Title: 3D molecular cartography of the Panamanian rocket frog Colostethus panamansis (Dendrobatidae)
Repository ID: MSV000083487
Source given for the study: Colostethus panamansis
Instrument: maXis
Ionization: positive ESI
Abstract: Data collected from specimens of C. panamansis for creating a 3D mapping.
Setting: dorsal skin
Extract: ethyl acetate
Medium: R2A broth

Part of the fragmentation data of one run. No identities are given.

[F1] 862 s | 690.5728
High (>20%): 549.535 / 550.541 / 551.554 / 552.556. Mid (5-20%): 95.090 / 149.149 / 239.258 / 280.288 / 313.302 / 381.321.

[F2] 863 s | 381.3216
High (>20%): 126.104 / 234.134 / 291.197 / 336.258 / 381.323. Mid (5-20%): 112.085 / 225.182 / 279.199 / 293.212 / 337.266.

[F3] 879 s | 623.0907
High (>20%): 394.008 / 476.036 / 478.034 / 540.057 / 558.069 / 623.090. Mid (5-20%): 331.987 / 414.016 / 416.012 / 456.031.

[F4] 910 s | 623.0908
High (>20%): 394.006 / 456.029 / 476.040 / 478.035 / 540.056 / 558.070 / 623.091. Mid (5-20%): 331.984 / 414.016 / 416.013.

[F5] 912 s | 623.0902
High (>20%): 476.038 / 478.035 / 540.057 / 558.070 / 623.091. Mid (5-20%): 394.006 / 414.016 / 416.010 / 456.031 / 541.059.

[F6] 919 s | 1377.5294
High (>20%): 225.040 / 243.047 / 405.116 / 567.186 / 891.319. Mid (5-20%): 325.148 / 406.118 / 568.187 / 729.262 / 1215.264.

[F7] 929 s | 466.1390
High (>20%): 152.071 / 178.088 / 190.091 / 208.100 / 236.097 / 254.115. Mid (5-20%): 111.089 / 191.096 / 255.112 / 309.994.

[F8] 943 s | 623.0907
High (>20%): 456.029 / 476.039 / 478.034 / 540.057 / 558.069 / 623.091. Mid (5-20%): 394.009 / 414.014 / 416.011 / 541.060.

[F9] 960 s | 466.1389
High (>20%): 178.088 / 190.090 / 208.102 / 254.112 / 255.114. Mid (5-20%): 112.058 / 152.070 / 209.095 / 236.102 / 426.914.

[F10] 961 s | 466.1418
High (>20%): 178.090 / 190.088 / 208.102 / 236.098 / 254.114. Mid (5-20%): 152.077. Low (<5%): 116.079 / 136.074 / 191.098 / 300.096.

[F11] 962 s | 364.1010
High (>20%): 152.070. Mid (5-20%): 97.040 / 107.047 / 152.037 / 153.077 / 156.997 / 178.087 / 190.087 / 193.009 / 336.888.

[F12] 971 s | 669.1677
High (>20%): 622.089. Mid (5-20%): 97.035 / 112.061 / 136.083 / 152.070 / 183.127 / 206.064 / 268.151 / 540.055 / 623.108.
